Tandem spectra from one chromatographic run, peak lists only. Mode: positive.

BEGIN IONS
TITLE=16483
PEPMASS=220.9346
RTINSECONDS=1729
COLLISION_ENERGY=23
90.977 100
173.458 23
50.738 22
203.347 22
60.945 21
137.261 21
62.329 20
97.201 19
95.468 18
END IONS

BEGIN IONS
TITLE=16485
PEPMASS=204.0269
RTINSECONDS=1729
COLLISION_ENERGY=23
204.027 100
175.996 12
END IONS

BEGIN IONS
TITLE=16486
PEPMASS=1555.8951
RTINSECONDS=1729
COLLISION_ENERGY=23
1345.156 100
290.425 99
1014.955 97
1245.204 93
307.950 78
436.461 77
END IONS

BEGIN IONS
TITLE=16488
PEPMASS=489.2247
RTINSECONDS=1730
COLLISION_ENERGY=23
489.225 100
394.695 13
484.222 10
254.180 10
365.973 10
261.776 10
72.918 9
394.726 9
53.999 9
END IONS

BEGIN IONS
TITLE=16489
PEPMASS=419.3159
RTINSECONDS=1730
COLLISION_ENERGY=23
82.322 100
165.461 88
60.765 86
122.300 86
301.413 84
78.865 83
83.623 83
273.135 82
157.320 81
54.987 80
66.628 78
54.925 78
50.700 71
67.530 71
65.367 69
55.756 68
END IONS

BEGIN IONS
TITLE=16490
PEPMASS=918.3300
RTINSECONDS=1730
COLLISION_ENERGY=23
583.364 100
396.107 90
821.809 89
463.967 83
312.886 75
END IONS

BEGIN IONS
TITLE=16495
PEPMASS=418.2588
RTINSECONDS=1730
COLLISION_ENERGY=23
286.767 100
88.978 98
116.854 92
107.075 89
282.905 89
124.843 87
END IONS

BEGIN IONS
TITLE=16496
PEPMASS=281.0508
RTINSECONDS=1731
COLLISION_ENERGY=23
202.089 100
281.052 66
192.096 48
84.100 48
72.968 46
END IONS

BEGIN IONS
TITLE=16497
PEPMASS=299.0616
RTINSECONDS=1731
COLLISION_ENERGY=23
299.062 100
61.017 89
111.035 80
END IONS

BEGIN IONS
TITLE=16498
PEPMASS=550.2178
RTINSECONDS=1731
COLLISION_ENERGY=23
254.025 100
300.274 88
72.947 83
80.021 83
464.206 82
221.073 81
74.100 70
END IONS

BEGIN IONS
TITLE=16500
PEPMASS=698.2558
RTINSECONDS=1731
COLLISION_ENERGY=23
295.103 100
239.095 85
369.122 63
255.756 44
362.240 41
131.860 38
225.044 34
END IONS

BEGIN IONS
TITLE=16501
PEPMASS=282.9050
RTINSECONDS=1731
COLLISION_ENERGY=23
175.897 100
173.128 95
234.179 90
END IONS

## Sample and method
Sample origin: Homo sapiens
Mass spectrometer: Thermo Orbitrap Exploris 240
Preparation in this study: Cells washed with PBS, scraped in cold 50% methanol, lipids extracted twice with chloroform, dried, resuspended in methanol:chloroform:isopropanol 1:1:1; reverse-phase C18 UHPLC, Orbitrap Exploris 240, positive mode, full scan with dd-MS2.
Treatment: HCMV infection (TB40/E-GFP)
Strain: HFF-hTERT fibroblasts
Material: cultured fibroblast cells
Time: 24 hours post infection
Run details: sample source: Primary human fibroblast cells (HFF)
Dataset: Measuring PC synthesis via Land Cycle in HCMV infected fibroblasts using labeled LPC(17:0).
